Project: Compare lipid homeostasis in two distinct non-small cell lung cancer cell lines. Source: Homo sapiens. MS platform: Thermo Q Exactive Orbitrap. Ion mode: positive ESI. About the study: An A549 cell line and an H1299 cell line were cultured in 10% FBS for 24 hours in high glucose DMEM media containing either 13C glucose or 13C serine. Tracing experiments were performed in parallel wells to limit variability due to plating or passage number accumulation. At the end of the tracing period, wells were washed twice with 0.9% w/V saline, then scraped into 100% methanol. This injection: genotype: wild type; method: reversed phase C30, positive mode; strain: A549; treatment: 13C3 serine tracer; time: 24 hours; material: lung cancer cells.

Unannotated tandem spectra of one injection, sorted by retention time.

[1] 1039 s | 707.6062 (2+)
peak_list = {184.0733: 999, 707.6055: 519, 185.0768: 134, 86.0963: 64, 124.9998: 38, 60.0808: 20, 91.9916: 13, 87.0998: 11}

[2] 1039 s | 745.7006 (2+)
peak_list = {387.3448: 999, 386.3412: 828, 384.3257: 682, 105.0698: 612, 385.3291: 569, 401.3529: 379, 402.3556: 325, 404.3710: 273, 60.0809: 239, 403.3692: 197, 668.6189: 182, 131.0853: 160, 106.0732: 143, 117.0698: 102, 355.2985: 95, 122.0963: 93, 145.1014: 73, 356.3017: 58, 59.0605: 48, 173.1330: 36, 132.0891: 35, 187.1481: 34, 95.0851: 33, 184.0738: 30, 201.1639: 29, 415.3727: 28, 355.0098: 28, 68.1125: 28, 120.0803: 28, 759.7344: 28, 461.0783: 27, 153.5844: 25, 403.2747: 25, 123.0990: 25, 157.1017: 25, 81.0702: 25}

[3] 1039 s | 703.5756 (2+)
peak_list = {184.0733: 999, 385.3292: 267, 105.0699: 144, 384.3257: 142, 386.3330: 141, 402.3561: 130, 359.3141: 124, 358.3103: 108, 403.3598: 75, 401.3532: 72, 86.0965: 66, 131.0857: 56, 117.0701: 55, 106.0733: 42, 356.3006: 39, 376.3393: 34, 375.3366: 27, 357.3059: 27, 132.0888: 25, 667.6037: 25, 124.9998: 24, 145.1012: 24, 355.2982: 23, 118.0735: 21, 122.0964: 20, 368.3018: 15, 387.3457: 15, 60.0810: 13, 95.0857: 13, 640.5851: 12, 91.0542: 12}

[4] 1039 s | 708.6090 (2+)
peak_list = {708.6088: 999, 184.0733: 833, 185.0771: 205, 186.0780: 85, 495.2693: 55, 86.0964: 54, 125.0001: 36, 607.3929: 31, 439.2059: 27, 551.3301: 25, 91.9973: 23, 60.0810: 22, 87.0999: 19, 376.1184: 16, 256.2682: 16, 100.1118: 15, 146.7876: 14, 95.3782: 14, 137.7504: 13, 117.1718: 12, 56.6247: 11, 51.5970: 10}

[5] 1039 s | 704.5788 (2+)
peak_list = {184.0733: 999, 185.0770: 143, 386.3319: 97, 385.3294: 92, 86.0962: 71, 359.3151: 65, 105.0696: 58, 402.3560: 48, 106.0731: 42, 403.3582: 42, 387.3345: 41, 384.3263: 38, 124.9997: 36, 360.3170: 34, 358.3097: 32, 131.0855: 28, 117.0696: 20, 376.3409: 19, 404.3639: 19, 401.3516: 17, 60.0809: 17, 357.3058: 16, 132.0891: 15, 377.3476: 15, 641.5836: 14, 359.3546: 14, 104.1069: 11, 87.1000: 11, 146.1045: 11}

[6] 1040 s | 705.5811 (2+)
peak_list = {184.0732: 999, 86.0964: 83, 185.0770: 53, 124.9996: 26, 104.1069: 22, 186.0773: 18, 386.3328: 17, 60.0809: 15, 359.3148: 13, 105.0700: 12, 91.9977: 12, 358.3088: 10}

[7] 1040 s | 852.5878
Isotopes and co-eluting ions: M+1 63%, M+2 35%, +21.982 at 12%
peak_list = {184.0732: 999, 86.0963: 101, 124.9996: 27, 60.0809: 20, 195.0354: 16, 157.9897: 16, 369.4561: 14, 237.1380: 13, 114.9919: 12, 288.1220: 11, 206.1362: 11, 104.1074: 11}

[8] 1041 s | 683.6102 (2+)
peak_list = {384.3255: 999, 382.3868: 771, 647.6349: 713, 383.3900: 527, 100.1120: 516, 105.0698: 384, 381.3838: 318, 401.3521: 309, 131.0854: 217, 365.3608: 155, 117.0697: 145, 355.2982: 144, 101.1151: 135, 366.3636: 120, 386.3414: 113, 145.1011: 102, 364.3575: 101, 117.1385: 91, 367.2991: 58, 159.1167: 46, 122.0963: 45, 83.0853: 41, 173.1328: 38, 143.0853: 33, 665.5905: 32, 645.6328: 30, 95.0855: 30, 91.9980: 28, 118.1415: 28, 81.0695: 26, 337.2906: 26, 201.1637: 23, 171.1164: 22, 157.1012: 21, 69.0697: 21, 271.2053: 21}

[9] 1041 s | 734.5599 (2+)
peak_list = {184.0733: 999, 185.0766: 234, 86.0961: 79, 186.0778: 78, 388.3451: 77, 385.3276: 68, 389.3502: 62, 387.3414: 58, 386.3337: 57, 403.3599: 49, 105.0696: 45, 106.0732: 43, 60.0808: 35, 125.0000: 32, 690.1243: 23, 402.3557: 19, 143.8121: 18, 644.3870: 18, 117.0698: 18, 404.3708: 18, 129.2957: 17, 401.3532: 17, 73.0491: 16, 630.8737: 16, 170.5564: 16, 87.0998: 16, 84.9832: 16, 103.3506: 15, 68.1159: 15, 58.1962: 14, 84.0724: 13}

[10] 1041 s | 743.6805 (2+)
peak_list = {59.0606: 999, 58.0654: 608, 387.3453: 373, 386.3433: 265, 105.0699: 235, 385.3300: 235, 384.3257: 200, 91.9985: 106, 402.3564: 76, 128.7759: 68, 535.6017: 66, 250.4870: 64, 489.1004: 64, 204.0380: 63, 637.0939: 61, 125.9797: 59, 695.7607: 59, 173.6247: 55, 106.8634: 54, 109.9540: 53, 102.9294: 49, 60.0814: 49, 53.7249: 48, 107.4264: 47, 59.9191: 45, 52.6599: 43, 57.3897: 39}

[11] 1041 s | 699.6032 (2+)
peak_list = {384.3260: 999, 105.0699: 732, 399.3354: 310, 382.3107: 291, 131.0854: 276, 401.3510: 259, 400.3576: 251, 417.3472: 218, 117.0698: 187, 122.0961: 155, 355.3006: 150, 484.8062: 102, 581.6469: 89, 83.0857: 87, 138.9070: 82, 143.8014: 80, 51.9672: 80, 122.0574: 76, 103.2531: 74, 53.5820: 72, 57.0154: 69, 57.5115: 64, 60.8005: 61, 57.0580: 59}

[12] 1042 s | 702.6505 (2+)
peak_list = {385.3292: 999, 384.3258: 943, 105.0699: 468, 402.3561: 447, 401.3523: 428, 358.3098: 427, 131.0856: 258, 117.0698: 206, 356.3018: 139, 666.6000: 122, 375.3365: 121, 355.2991: 109, 145.1013: 97, 122.0966: 69, 368.3023: 62, 106.0733: 57, 386.3399: 56, 132.0889: 54, 187.1482: 44, 159.1168: 38, 143.0854: 36, 367.2991: 36, 95.0857: 35, 201.1624: 32, 639.5843: 31, 118.0734: 27, 120.0810: 27, 173.1320: 26, 402.3030: 25, 354.2906: 24, 215.1779: 23, 81.0697: 23, 272.2058: 23, 146.1045: 22, 109.1014: 21, 286.2203: 21}

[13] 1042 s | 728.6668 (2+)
peak_list = {384.3258: 999, 401.3523: 464, 105.0699: 368, 386.3417: 214, 146.9817: 203, 131.0854: 159, 355.3000: 150, 117.0696: 115, 665.5959: 98, 86.0962: 66, 145.1011: 62, 367.3010: 46, 109.1011: 42, 122.0968: 41, 545.4512: 38, 417.3459: 35, 169.1001: 33, 382.3125: 33, 143.0856: 33, 81.0700: 33, 696.0953: 31, 159.1174: 30, 400.3192: 30, 95.0857: 28, 402.3527: 27, 387.3393: 27, 361.9060: 26, 523.4735: 26, 171.1168: 26, 272.3298: 26, 57.0701: 25, 355.9003: 25, 83.0860: 24, 104.2891: 24, 187.1475: 24, 270.4636: 24}

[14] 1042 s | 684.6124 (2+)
peak_list = {385.3290: 999, 384.3253: 941, 105.0698: 842, 648.6378: 498, 382.3863: 390, 383.3911: 381, 118.0499: 380, 100.1119: 334, 402.3563: 331, 131.0861: 301, 386.3433: 291, 117.0697: 266, 401.3533: 225, 145.1012: 171, 381.3832: 167, 365.3595: 158, 384.3902: 153, 106.0733: 144, 266.2756: 137, 101.1153: 134, 387.3453: 131, 356.3019: 121, 72.0443: 118, 132.0889: 93, 118.0734: 87, 366.3651: 83, 187.1485: 77, 367.2989: 77, 355.2988: 74, 95.0858: 70, 122.0956: 70, 505.3589: 68, 214.6524: 65, 377.2050: 65, 355.9860: 64, 84.0639: 64}

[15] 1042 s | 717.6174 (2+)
peak_list = {387.3446: 999, 105.0698: 750, 386.3412: 740, 384.3257: 619, 385.3289: 594, 401.3523: 281, 402.3553: 246, 404.3706: 216, 403.3673: 184, 131.0853: 174, 668.6166: 144, 117.0695: 117, 122.0963: 110, 356.3012: 93, 355.2983: 91, 106.0736: 89, 372.3251: 78, 145.1010: 63, 417.3466: 62, 382.3109: 59, 399.3341: 57, 95.0857: 47, 400.3206: 47, 157.1013: 41, 367.3015: 39, 384.2760: 39, 109.1013: 38, 132.0887: 37, 201.1631: 36, 184.0730: 34, 368.2997: 32, 120.0809: 31, 358.3102: 29, 159.1170: 29, 155.0855: 28, 215.1783: 28}

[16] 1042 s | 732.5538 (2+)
peak_list = {184.0733: 999, 387.3446: 228, 386.3383: 155, 388.3478: 138, 105.0698: 138, 385.3291: 113, 384.3257: 88, 86.0964: 74, 404.3716: 53, 402.3554: 52, 403.3619: 49, 106.0732: 48, 401.3517: 45, 131.0855: 38, 124.9995: 37, 405.3752: 35, 669.6219: 26, 117.0695: 25, 122.0964: 22, 355.3000: 21, 356.3025: 17, 132.0887: 15, 145.1007: 13, 60.0809: 10}

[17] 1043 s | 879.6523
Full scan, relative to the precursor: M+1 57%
peak_list = {195.0360: 999, 116.9679: 431, 184.0733: 74, 152.9892: 28, 134.9784: 23, 372.2373: 22, 386.3389: 20, 607.3301: 20, 388.7503: 18, 62.9416: 14}

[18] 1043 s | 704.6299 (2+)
peak_list = {184.0733: 999, 386.3319: 192, 704.6357: 189, 385.3292: 169, 105.0696: 129, 185.0766: 122, 359.3128: 108, 402.3539: 91, 403.3590: 82, 86.0965: 70, 387.3364: 68, 360.3170: 67, 131.0853: 63, 358.3096: 53, 384.3254: 52, 132.0885: 38, 106.0731: 38, 124.9995: 35, 117.0694: 33, 376.3421: 31, 356.3020: 31, 401.3503: 31, 404.3619: 30, 118.0732: 28, 375.3335: 23, 368.2998: 23, 91.9977: 21, 427.8478: 19, 558.0802: 18, 484.2586: 17, 215.3866: 17, 60.0810: 16, 281.3811: 16, 377.3411: 15, 214.6310: 15, 304.7638: 15}

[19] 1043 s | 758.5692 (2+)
peak_list = {184.0732: 999, 74.0964: 804, 384.3252: 99, 414.3718: 82, 86.0963: 69, 386.3430: 60, 401.3519: 59, 105.0699: 49, 431.3936: 28, 124.9994: 24, 60.0808: 19, 403.3711: 14, 355.2970: 14, 285.5799: 14, 104.8239: 14, 93.9536: 14, 62.0176: 13, 75.6045: 13, 141.5930: 13, 273.3192: 13, 269.1852: 12, 73.6235: 12, 131.1798: 11}

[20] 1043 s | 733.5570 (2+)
peak_list = {184.0734: 999, 185.0769: 114, 387.3438: 100, 388.3486: 91, 385.3292: 81, 386.3353: 71, 86.0964: 67, 105.0698: 61, 384.3258: 43, 124.9996: 35, 403.3617: 33, 402.3552: 32, 389.3508: 32, 106.0729: 26, 401.3530: 20, 404.3703: 20, 405.3748: 19, 60.0809: 14, 131.0855: 14, 117.0699: 13, 356.3019: 12, 670.6215: 11, 132.0892: 10}

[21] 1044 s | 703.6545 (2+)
peak_list = {184.0733: 999, 385.3289: 663, 384.3254: 377, 105.0698: 365, 386.3327: 357, 402.3559: 294, 359.3130: 268, 358.3104: 259, 131.0855: 158, 403.3585: 139, 401.3514: 136, 117.0700: 125, 376.3395: 96, 356.3029: 93, 132.0891: 88, 106.0735: 83, 86.0963: 74, 667.6072: 69, 122.0963: 61, 387.3437: 54, 145.1011: 54, 357.3043: 52, 640.5836: 51, 375.3361: 51, 355.2968: 46, 118.0730: 45, 124.9996: 36, 187.1481: 35, 159.1167: 35, 368.3033: 34, 95.0854: 32, 143.0857: 30, 215.1793: 28, 123.1002: 28, 109.1011: 27, 174.1361: 24}

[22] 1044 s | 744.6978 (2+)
peak_list = {386.3414: 999, 384.3259: 645, 105.0699: 399, 401.3523: 323, 403.3682: 219, 60.0810: 145, 131.0853: 117, 667.6124: 93, 355.2993: 82, 117.0697: 72, 59.0605: 71, 122.0965: 68, 145.1010: 35, 367.2982: 34, 400.3579: 32, 201.1638: 28, 173.1320: 28, 187.1485: 24, 157.1016: 22, 399.3361: 19, 95.0853: 19, 159.1172: 18, 382.3082: 17, 143.0854: 16, 195.1173: 14, 601.0034: 13, 120.0805: 12, 385.3311: 12, 172.5904: 12, 109.1007: 11, 151.1487: 11, 197.1334: 11, 542.7737: 11, 121.1014: 11, 170.2548: 11, 186.0769: 10}

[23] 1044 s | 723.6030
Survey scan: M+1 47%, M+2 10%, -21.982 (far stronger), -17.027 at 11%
peak_list = {723.5996: 999, 59.0605: 37, 59.0492: 19, 356.1926: 15, 603.5282: 14, 233.1689: 13, 173.1870: 13, 89.9479: 13, 305.7372: 13, 97.0616: 12}

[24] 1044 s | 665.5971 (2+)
peak_list = {100.1120: 999, 383.3993: 968, 381.3835: 959, 647.6443: 659, 364.3568: 261, 366.3727: 236, 117.1385: 211, 83.0853: 43, 95.0854: 23, 55.0545: 22, 91.9912: 16, 629.6281: 14, 57.0701: 13, 109.1017: 12, 322.5750: 11, 380.3273: 11, 294.2801: 10}

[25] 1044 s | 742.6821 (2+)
peak_list = {58.0653: 999, 386.3413: 796, 384.3251: 664, 105.0698: 474, 401.3528: 369, 403.3683: 214, 117.0700: 79, 355.3021: 75, 586.6256: 69, 136.2242: 65, 576.2549: 64, 116.6404: 61, 88.9776: 60, 176.0943: 59, 116.9688: 58, 112.2004: 54, 149.6030: 51, 55.0861: 46, 59.9657: 41}

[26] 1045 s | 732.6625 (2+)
peak_list = {184.0733: 999, 387.3445: 212, 386.3383: 166, 105.0699: 145, 388.3477: 145, 385.3290: 133, 384.3252: 104, 86.0965: 71, 402.3554: 66, 403.3629: 61, 106.0732: 59, 404.3712: 56, 401.3526: 49, 405.3739: 39, 131.0854: 35, 669.6193: 31, 124.9997: 31, 117.0697: 24, 122.0963: 22, 356.3029: 17, 60.0809: 15, 355.3000: 15, 132.0889: 14, 145.1012: 13, 123.1000: 12, 357.3047: 11, 387.2932: 11}

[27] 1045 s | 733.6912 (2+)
peak_list = {184.0733: 999, 185.0769: 146, 388.3481: 86, 86.0964: 80, 387.3426: 77, 385.3286: 66, 105.0698: 59, 386.3353: 59, 384.3256: 47, 106.0730: 36, 389.3517: 34, 402.3560: 34, 403.3600: 28, 124.9998: 27, 404.3685: 25, 131.0855: 21, 401.3539: 20, 405.3734: 16, 670.6222: 15, 60.0808: 15, 87.0997: 13, 117.0700: 13, 666.5984: 11}

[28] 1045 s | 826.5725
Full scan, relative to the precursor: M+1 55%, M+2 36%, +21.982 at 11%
peak_list = {184.0734: 999, 86.0964: 79, 124.9996: 22, 91.9976: 21, 697.6981: 15, 697.8071: 14, 181.9486: 14, 251.2628: 12, 226.1198: 12, 147.1857: 11, 397.1241: 10}

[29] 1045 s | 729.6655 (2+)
peak_list = {384.3263: 999, 105.0698: 529, 401.3542: 486, 386.3418: 441, 385.3298: 422, 412.3561: 389, 184.0733: 347, 402.3563: 296, 131.0855: 269, 117.0699: 231, 429.3848: 166, 355.2986: 136, 145.1011: 117, 403.3674: 91, 122.0961: 90, 666.6000: 70, 146.9824: 62, 387.3469: 59, 667.6082: 57, 187.1484: 52, 383.3272: 49, 173.1328: 45, 143.0853: 45, 106.0733: 44, 693.6253: 42, 159.1164: 38, 81.0701: 33, 71.0770: 31, 138.4904: 30, 50.9258: 29, 147.1976: 29, 118.8172: 29, 126.2037: 28, 80.0298: 28, 62.9634: 25, 56.1590: 25}

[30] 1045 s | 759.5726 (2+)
peak_list = {184.0733: 999, 74.0964: 547, 185.0770: 118, 59.0607: 115, 86.0963: 74, 415.3760: 60, 105.0698: 52, 414.3736: 50, 385.3287: 48, 387.3446: 35, 384.3252: 34, 124.9998: 33, 75.0999: 25, 401.3528: 23, 87.0994: 19, 402.3531: 19, 272.6448: 18, 735.1207: 18, 386.3412: 17, 631.9432: 17, 316.6777: 16, 60.0809: 15, 110.5499: 15, 95.7276: 15, 60.0848: 14, 216.6306: 14, 77.5778: 14, 59.5662: 13, 122.0006: 13, 58.4111: 13, 56.1726: 12, 60.0883: 11}

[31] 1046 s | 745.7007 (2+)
peak_list = {387.3450: 999, 386.3410: 805, 105.0698: 773, 384.3259: 760, 385.3289: 556, 401.3536: 412, 402.3557: 277, 404.3720: 206, 60.0810: 201, 403.3694: 198, 131.0855: 171, 355.2985: 131, 668.6160: 128, 122.0964: 105, 117.0698: 102, 106.0733: 93, 145.1011: 81, 356.3025: 67, 665.5955: 54, 59.0606: 49, 120.0805: 43, 184.0726: 40, 60.0559: 38, 173.1331: 38, 174.4445: 37, 463.3475: 35, 353.2854: 34, 597.6410: 33, 187.1493: 32, 81.0698: 31, 149.5665: 30, 83.0857: 30, 189.6005: 29, 132.0890: 29, 245.2253: 28, 88.9918: 28}

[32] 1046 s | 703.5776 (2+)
peak_list = {385.3289: 999, 184.0733: 956, 105.0697: 577, 386.3326: 556, 384.3255: 519, 402.3553: 502, 359.3135: 469, 358.3102: 398, 131.0855: 287, 403.3593: 253, 401.3527: 246, 117.0696: 218, 356.3025: 162, 667.6068: 149, 106.0731: 141, 376.3390: 127, 86.0962: 112, 132.0890: 99, 355.2992: 92, 118.0733: 88, 145.1012: 87, 357.3064: 81, 375.3369: 79, 640.5842: 64, 146.1046: 62, 122.0966: 57, 159.1175: 41, 187.1474: 37, 387.3443: 36, 81.0699: 35, 368.3036: 35, 124.9999: 33, 367.2988: 32, 123.0991: 32, 171.1168: 31, 91.0543: 31}

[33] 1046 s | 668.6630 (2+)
peak_list = {105.0698: 999, 387.3446: 839, 386.3416: 534, 385.3282: 329, 100.1121: 317, 650.6546: 270, 383.3914: 234, 384.3272: 233, 384.4003: 205, 385.4046: 197, 106.0732: 184, 131.0852: 170, 382.3894: 148, 117.0698: 136, 101.1155: 114, 122.0967: 74, 368.3785: 73, 356.3024: 73, 367.3708: 71, 355.2961: 70, 117.1385: 68, 365.3557: 63, 381.3845: 60, 145.1011: 56, 132.0891: 48, 386.4104: 46, 402.3564: 45, 404.3697: 42, 118.0732: 39, 143.0849: 38, 105.5061: 37, 325.6611: 36, 537.2902: 36, 366.3668: 34, 81.0697: 33, 364.1627: 32}

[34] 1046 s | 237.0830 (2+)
peak_list = {116.9678: 999, 195.0359: 405, 134.9784: 122, 152.9889: 50, 237.0830: 27, 118.9836: 11}

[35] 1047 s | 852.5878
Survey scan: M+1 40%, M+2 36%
peak_list = {184.0732: 999, 86.0963: 67, 124.9992: 29, 505.5139: 14, 553.9374: 14, 280.3332: 13, 272.3114: 11, 148.0379: 11, 103.0059: 11, 103.8650: 11}

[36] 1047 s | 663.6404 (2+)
peak_list = {381.3835: 999, 100.1120: 601, 645.6282: 355, 495.2664: 314, 364.3574: 202, 439.2014: 159, 117.1383: 119, 551.3271: 98, 91.9915: 94, 83.0854: 55, 252.9375: 50, 88.7027: 45, 214.7619: 44, 126.3610: 42, 397.3799: 42, 128.8074: 42, 80.3208: 41, 63.1537: 40, 66.7095: 39, 135.3248: 37, 103.3088: 37, 138.4847: 35, 63.1505: 34, 53.9717: 32, 60.3125: 31}

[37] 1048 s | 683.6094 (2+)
peak_list = {384.3258: 999, 382.3869: 830, 647.6353: 748, 383.3899: 539, 100.1120: 502, 381.3832: 360, 401.3525: 330, 105.0698: 312, 131.0855: 223, 101.1154: 198, 365.3611: 172, 355.2981: 138, 117.0698: 134, 366.3647: 131, 364.3567: 107, 117.1385: 97, 145.1010: 82, 386.3406: 55, 122.0964: 42, 367.2998: 40, 55.0544: 37, 81.0697: 36, 83.0853: 35, 201.1643: 35, 159.1166: 35, 143.0852: 34, 645.6273: 32, 101.1093: 31, 173.1324: 27, 118.1418: 26, 157.1004: 25, 187.1484: 25, 620.6093: 22, 95.0855: 22, 265.2692: 21, 171.1163: 20}

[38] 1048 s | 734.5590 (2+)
peak_list = {184.0732: 999, 185.0770: 242, 186.0779: 113, 86.0965: 77, 385.3286: 73, 388.3474: 64, 386.3321: 54, 387.3401: 42, 402.3543: 37, 105.0697: 36, 389.3518: 36, 91.9978: 33, 384.3253: 26, 87.0996: 25, 403.3615: 25, 124.9995: 23, 106.0737: 19, 60.0806: 18, 401.3531: 17, 103.0664: 16, 616.3864: 16, 160.7149: 16, 159.0586: 16, 154.2773: 15, 57.3943: 15, 56.9204: 15, 72.9924: 13}

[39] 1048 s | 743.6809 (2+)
peak_list = {59.0606: 999, 58.0653: 408, 387.3455: 260, 385.3290: 214, 386.3422: 200, 384.3250: 146, 105.0700: 134, 402.3535: 109, 401.3506: 92, 699.1748: 79, 567.9890: 68, 695.4614: 68, 687.0875: 66, 272.0266: 65, 367.6451: 62, 404.3614: 61, 124.5303: 60, 174.3898: 59, 215.3122: 56, 60.2873: 56, 128.1152: 56, 262.8857: 55, 65.8121: 55, 86.0284: 48, 64.4837: 45, 58.8398: 45, 61.6938: 44}

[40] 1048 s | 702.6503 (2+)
peak_list = {384.3257: 999, 385.3289: 975, 105.0698: 500, 401.3522: 449, 358.3097: 441, 402.3558: 437, 131.0855: 298, 117.0698: 219, 356.3018: 147, 355.3008: 144, 375.3371: 135, 666.6021: 117, 145.1012: 108, 122.0964: 66, 106.0731: 59, 132.0887: 48, 201.1638: 48, 639.5790: 48, 187.1480: 47, 368.3019: 47, 386.3403: 45, 367.2977: 45, 81.0698: 40, 118.0732: 38, 120.0809: 35, 173.1326: 34, 159.1167: 34, 95.0854: 29, 69.0698: 28, 185.1329: 26, 155.0859: 26, 143.0853: 25, 401.4052: 24, 91.0542: 23, 188.1522: 23, 272.2038: 23}
